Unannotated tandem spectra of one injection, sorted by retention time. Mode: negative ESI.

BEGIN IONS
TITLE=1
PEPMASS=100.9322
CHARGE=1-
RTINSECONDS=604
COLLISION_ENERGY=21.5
100.9321 100
70.8810 1
70.8767 1
END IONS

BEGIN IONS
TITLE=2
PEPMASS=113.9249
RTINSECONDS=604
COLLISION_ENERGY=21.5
113.9249 100
68.9943 35
69.9976 30
97.9299 11
111.9692 1
END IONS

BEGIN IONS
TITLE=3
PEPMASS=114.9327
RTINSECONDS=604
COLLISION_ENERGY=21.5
114.9328 100
99.9243 77
68.9943 18
97.9297 11
71.0489 2
END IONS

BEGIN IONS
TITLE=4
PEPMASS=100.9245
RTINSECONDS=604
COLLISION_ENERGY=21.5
100.9246 100
69.0339 21
69.0298 4
END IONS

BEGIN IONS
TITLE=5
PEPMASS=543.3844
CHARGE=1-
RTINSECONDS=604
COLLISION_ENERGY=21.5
543.3833 100
163.0323 10
367.2655 5
112.9845 3
515.3627 3
209.7764 2
163.0200 2
217.0528 2
66.0330 1
108.8718 1
END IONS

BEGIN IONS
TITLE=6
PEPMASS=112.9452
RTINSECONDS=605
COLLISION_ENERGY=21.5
68.9943 100
68.9312 3
68.9270 2
END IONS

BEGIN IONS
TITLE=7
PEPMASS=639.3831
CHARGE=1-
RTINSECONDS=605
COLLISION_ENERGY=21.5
69.0543 100
579.4274 33
163.0326 30
69.0586 25
354.3463 9
158.9749 8
245.7779 7
389.4199 6
199.0248 5
301.3653 5
347.2621 5
295.2303 5
402.6947 5
554.1580 5
94.0386 5
121.8550 5
63.0287 4
END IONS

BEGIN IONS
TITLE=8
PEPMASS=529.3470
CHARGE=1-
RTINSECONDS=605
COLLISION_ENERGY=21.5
529.3479 100
163.0326 54
245.0755 25
501.3531 14
162.0252 8
511.3380 7
147.0554 7
205.1586 2
END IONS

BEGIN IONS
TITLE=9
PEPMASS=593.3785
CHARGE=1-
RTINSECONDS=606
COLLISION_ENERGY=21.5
163.0325 100
593.3797 3
112.9841 2
END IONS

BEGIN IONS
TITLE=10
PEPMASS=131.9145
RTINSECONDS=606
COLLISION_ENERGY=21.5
115.9194 100
99.9243 6
100.9321 6
END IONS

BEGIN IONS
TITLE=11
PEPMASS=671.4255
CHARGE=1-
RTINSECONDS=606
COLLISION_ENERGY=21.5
163.0325 100
671.4197 4
END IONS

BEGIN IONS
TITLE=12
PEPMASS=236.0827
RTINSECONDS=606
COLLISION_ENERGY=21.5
178.0404 100
70.0373 100
176.0247 71
91.9299 29
174.0089 27
236.0827 27
103.9188 25
87.9240 14
175.2206 12
107.9250 11
194.0193 10
145.9304 10
END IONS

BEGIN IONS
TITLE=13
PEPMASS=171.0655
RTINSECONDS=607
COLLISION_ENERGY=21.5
127.0751 100
171.0651 61
109.0646 19
144.0279 14
91.9409 14
END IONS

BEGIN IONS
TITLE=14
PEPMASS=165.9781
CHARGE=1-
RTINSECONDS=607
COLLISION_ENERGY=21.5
165.9781 100
134.0060 1
57.9745 1
END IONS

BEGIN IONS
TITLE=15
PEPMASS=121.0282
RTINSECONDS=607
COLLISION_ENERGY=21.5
121.0282 100
70.8967 18
70.8999 6
94.0286 4
93.0324 3
END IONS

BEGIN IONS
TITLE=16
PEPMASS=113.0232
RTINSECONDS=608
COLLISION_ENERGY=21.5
68.9943 100
END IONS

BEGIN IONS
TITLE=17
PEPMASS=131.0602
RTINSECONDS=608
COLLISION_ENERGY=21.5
131.0603 100
113.9249 63
99.9243 14
87.0438 8
85.0646 4
62.9209 3
END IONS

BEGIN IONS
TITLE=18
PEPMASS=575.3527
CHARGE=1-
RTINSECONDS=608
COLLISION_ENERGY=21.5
529.3489 100
355.9562 22
163.0336 20
144.9891 19
553.9892 18
71.0266 18
335.9311 16
END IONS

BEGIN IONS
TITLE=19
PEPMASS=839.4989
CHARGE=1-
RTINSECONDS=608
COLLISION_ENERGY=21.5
839.4987 100
163.0325 8
501.2583 8
61.9867 3
772.5231 2
158.9757 2
480.9569 2
143.9842 2
202.1450 2
END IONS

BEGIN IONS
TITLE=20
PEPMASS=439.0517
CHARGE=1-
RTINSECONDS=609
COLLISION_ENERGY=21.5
325.0587 100
112.9843 69
68.9943 5
163.0333 5
162.0249 3
389.7354 3
212.0347 3
291.1718 2
103.0750 2
END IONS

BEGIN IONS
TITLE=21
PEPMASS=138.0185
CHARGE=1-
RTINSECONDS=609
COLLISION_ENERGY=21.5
138.0185 100
70.7887 19
108.0203 9
120.4332 3
112.4077 3
61.4136 3
69.5255 3
87.1795 3
52.5445 3
50.8565 3
67.6352 3
124.1527 3
END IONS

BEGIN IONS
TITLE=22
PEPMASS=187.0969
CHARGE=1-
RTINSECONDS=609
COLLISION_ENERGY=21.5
187.0969 100
125.0959 48
159.8929 22
158.8918 18
143.8983 16
142.8973 14
113.9250 5
126.0995 3
169.0860 3
62.0026 3
53.0353 2
93.9946 2
END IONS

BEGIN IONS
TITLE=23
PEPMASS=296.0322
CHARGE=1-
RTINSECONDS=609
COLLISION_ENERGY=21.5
296.0321 100
219.0726 5
203.9395 2
94.0984 2
96.8732 2
85.0854 2
END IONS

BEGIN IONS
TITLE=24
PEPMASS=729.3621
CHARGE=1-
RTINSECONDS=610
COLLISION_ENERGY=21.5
158.9745 100
115.9194 50
100.9321 15
293.2123 4
163.0324 4
294.2140 3
255.2318 3
285.0428 3
140.8849 2
113.1061 2
END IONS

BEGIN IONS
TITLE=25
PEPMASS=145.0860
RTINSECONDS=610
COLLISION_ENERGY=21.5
115.9193 100
100.9322 57
116.9194 11
101.9324 6
99.9244 6
83.0488 5
101.0593 4
116.9272 4
145.0853 2
END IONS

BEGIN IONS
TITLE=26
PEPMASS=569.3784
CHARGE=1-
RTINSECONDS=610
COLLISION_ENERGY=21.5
569.3784 100
163.0325 26
541.3836 11
147.0553 4
333.1646 2
253.2171 2
162.0254 1
305.1694 1
507.3938 1
END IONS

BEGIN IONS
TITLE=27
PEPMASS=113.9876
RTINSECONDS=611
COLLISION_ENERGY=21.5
68.9943 100
69.9976 93
97.9298 31
69.9756 26
113.9875 20
52.9929 3
82.9209 2
END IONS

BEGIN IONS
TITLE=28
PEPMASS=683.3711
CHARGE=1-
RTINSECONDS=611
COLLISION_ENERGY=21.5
112.9842 100
68.9942 12
70.9510 12
163.0321 6
422.0148 3
END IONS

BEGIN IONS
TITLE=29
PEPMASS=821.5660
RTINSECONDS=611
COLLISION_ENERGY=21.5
163.0325 100
277.2174 50
762.5087 39
821.5649 8
502.2936 3
END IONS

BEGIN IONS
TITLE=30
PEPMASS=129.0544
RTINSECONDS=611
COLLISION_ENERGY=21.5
99.9244 100
85.0280 55
129.0544 50
84.9837 47
100.9997 35
62.9629 32
END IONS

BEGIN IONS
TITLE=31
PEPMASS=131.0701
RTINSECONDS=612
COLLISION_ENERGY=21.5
113.9249 100
99.9243 36
87.0438 32
85.0646 10
END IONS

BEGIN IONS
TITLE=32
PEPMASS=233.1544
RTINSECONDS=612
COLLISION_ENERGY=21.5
233.1542 100
83.0486 2
188.9420 1
75.0056 1
208.0277 1
127.1265 1
163.8568 1
END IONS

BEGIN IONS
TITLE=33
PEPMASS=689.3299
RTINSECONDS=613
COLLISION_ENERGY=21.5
158.9743 100
165.9781 49
115.9193 47
100.9324 20
505.4468 8
163.0332 7
266.8865 7
497.9907 7
146.1708 7
END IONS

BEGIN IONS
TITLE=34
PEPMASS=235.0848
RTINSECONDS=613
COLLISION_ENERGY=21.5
145.0153 100
103.9190 45
90.9320 38
128.9846 33
146.9594 26
178.0394 25
176.0238 24
145.9293 22
106.9269 20
74.9317 20
103.9662 18
END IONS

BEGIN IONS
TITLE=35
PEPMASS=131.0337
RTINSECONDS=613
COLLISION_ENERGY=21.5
113.9249 100
87.0439 37
99.9246 21
131.0340 20
85.0645 13
END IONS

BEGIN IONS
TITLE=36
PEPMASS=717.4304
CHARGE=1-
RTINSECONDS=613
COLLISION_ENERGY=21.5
163.0325 100
671.4296 17
277.2153 11
658.3524 10
295.1574 9
112.9923 8
END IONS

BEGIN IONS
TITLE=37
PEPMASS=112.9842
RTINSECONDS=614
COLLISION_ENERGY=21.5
68.9943 100
112.9842 10
END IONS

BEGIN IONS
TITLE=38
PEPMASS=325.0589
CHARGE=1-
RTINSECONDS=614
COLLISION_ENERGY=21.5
325.0588 100
162.0247 29
163.0325 14
161.0167 1
END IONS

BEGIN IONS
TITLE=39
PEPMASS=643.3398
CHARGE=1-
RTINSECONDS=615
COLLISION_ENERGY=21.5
112.9842 100
165.9783 20
158.9744 9
68.9942 7
163.0322 4
115.9194 3
100.9327 3
544.6436 3
397.1601 3
395.2576 3
107.9839 2
END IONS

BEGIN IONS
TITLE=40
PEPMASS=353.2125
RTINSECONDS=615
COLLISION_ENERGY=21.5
353.2124 100
291.9481 3
65.9403 3
163.8377 3
129.8349 3
143.8398 3
END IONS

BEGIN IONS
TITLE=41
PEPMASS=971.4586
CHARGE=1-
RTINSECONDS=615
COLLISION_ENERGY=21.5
149.9358 100
193.9259 69
146.9224 33
192.9288 20
147.9202 17
90.9321 11
91.9301 9
148.9380 9
872.5420 5
586.7741 5
574.7175 4
163.0325 4
373.6794 4
210.2111 4
189.0872 4
115.9195 4
187.1904 4
158.9747 4
END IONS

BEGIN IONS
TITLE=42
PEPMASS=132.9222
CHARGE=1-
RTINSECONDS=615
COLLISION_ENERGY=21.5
115.9194 100
132.9222 20
100.9322 7
116.9194 4
END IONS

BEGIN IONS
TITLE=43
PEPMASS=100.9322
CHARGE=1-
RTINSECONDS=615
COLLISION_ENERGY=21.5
100.9321 100
70.8772 2
END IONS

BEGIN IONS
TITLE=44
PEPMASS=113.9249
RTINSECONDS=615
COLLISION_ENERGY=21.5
113.9249 100
68.9943 52
69.9976 49
97.9299 12
END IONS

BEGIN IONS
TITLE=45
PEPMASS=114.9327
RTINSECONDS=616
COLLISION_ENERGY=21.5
114.9327 100
99.9244 74
68.9941 20
97.9299 9
81.0302 2
103.0851 2
END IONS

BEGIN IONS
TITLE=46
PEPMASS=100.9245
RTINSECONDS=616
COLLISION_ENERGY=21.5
100.9322 100
99.9243 36
100.9246 35
100.9658 1
100.9026 1
100.8952 1
END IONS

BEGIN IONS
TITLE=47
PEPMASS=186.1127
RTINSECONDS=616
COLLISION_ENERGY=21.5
186.1128 100
125.0959 64
69.0203 47
69.0246 42
158.8921 16
142.8969 13
59.0122 4
182.0012 4
142.0952 4
114.0301 3
86.9907 3
133.0815 3
END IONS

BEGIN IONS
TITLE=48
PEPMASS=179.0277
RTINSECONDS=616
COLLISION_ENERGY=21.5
179.0275 100
162.0249 11
134.9865 10
84.9893 10
146.0471 10
145.0395 5
163.0281 5
END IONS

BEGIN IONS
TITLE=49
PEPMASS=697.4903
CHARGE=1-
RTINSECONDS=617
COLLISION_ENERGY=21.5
697.4896 100
527.3973 14
125.0959 11
187.0964 10
431.2261 10
163.0323 6
243.1237 5
219.0458 4
261.1334 3
283.2635 3
459.2635 3
499.3684 2
571.4246 2
275.1296 2
517.0717 2
92.9050 2
END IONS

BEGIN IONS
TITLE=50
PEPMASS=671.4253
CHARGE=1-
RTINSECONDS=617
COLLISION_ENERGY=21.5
163.0325 100
671.4336 3
END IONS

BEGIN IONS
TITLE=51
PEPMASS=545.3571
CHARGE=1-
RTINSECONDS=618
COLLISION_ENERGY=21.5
163.0325 100
545.3584 5
END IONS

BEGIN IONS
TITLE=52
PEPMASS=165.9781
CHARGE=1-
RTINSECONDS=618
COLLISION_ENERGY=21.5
165.9781 100
134.0058 1
57.9744 1
END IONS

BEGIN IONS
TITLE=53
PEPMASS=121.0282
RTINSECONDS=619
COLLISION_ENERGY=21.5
121.0282 100
94.0285 3
54.0667 3
END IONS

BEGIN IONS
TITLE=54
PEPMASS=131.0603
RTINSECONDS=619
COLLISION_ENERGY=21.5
131.0602 100
113.9249 49
99.9243 16
87.0437 9
85.0645 5
98.9372 4
81.9391 2
END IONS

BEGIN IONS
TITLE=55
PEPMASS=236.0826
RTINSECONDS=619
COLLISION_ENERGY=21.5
178.0400 100
176.0243 83
70.8977 39
103.9189 36
236.0834 25
91.9299 20
174.0083 19
70.8935 15
190.9285 14
135.9925 12
145.9298 11
END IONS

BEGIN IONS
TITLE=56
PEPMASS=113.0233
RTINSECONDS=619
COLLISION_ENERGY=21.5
68.9942 100
END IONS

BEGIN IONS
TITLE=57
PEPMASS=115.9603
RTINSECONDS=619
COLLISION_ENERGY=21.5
99.9244 100
END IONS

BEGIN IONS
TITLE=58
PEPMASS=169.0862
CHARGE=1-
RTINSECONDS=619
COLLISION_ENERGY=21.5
125.0960 100
169.0860 44
125.0589 13
87.9386 8
63.0231 7
END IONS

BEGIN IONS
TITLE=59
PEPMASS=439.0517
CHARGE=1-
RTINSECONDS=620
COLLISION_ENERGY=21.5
325.0587 100
112.9842 68
68.9738 55
68.9696 25
68.9940 8
162.0251 5
218.9279 4
230.9855 3
END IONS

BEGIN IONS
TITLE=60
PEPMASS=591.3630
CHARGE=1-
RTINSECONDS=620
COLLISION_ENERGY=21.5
163.0325 100
545.3569 19
257.2121 11
END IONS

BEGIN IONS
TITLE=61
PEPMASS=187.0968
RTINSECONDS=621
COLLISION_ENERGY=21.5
187.0969 100
125.0958 44
159.8928 44
158.8920 32
143.8978 22
142.8969 18
99.9243 6
113.9247 4
169.0865 3
110.8547 3
126.0996 3
59.0123 3
END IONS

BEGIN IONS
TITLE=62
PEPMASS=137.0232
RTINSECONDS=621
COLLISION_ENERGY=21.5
93.0331 100
137.0233 87
52.0286 7
END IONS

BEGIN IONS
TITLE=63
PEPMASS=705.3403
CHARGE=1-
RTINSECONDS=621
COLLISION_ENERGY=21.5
158.9745 100
115.9193 53
100.9322 20
219.0117 3
163.0324 2
604.7582 2
END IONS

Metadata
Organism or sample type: Solanum lycopersicum
Instrument: Thermo Q Exactive Plus Orbitrap
Preparation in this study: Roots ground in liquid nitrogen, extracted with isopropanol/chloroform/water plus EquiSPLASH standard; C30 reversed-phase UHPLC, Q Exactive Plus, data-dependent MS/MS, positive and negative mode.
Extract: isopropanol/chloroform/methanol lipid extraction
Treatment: control (no waterlogging)
Strain: Moneymaker
Method: C30 reversed phase, negative mode
Material: roots
Title: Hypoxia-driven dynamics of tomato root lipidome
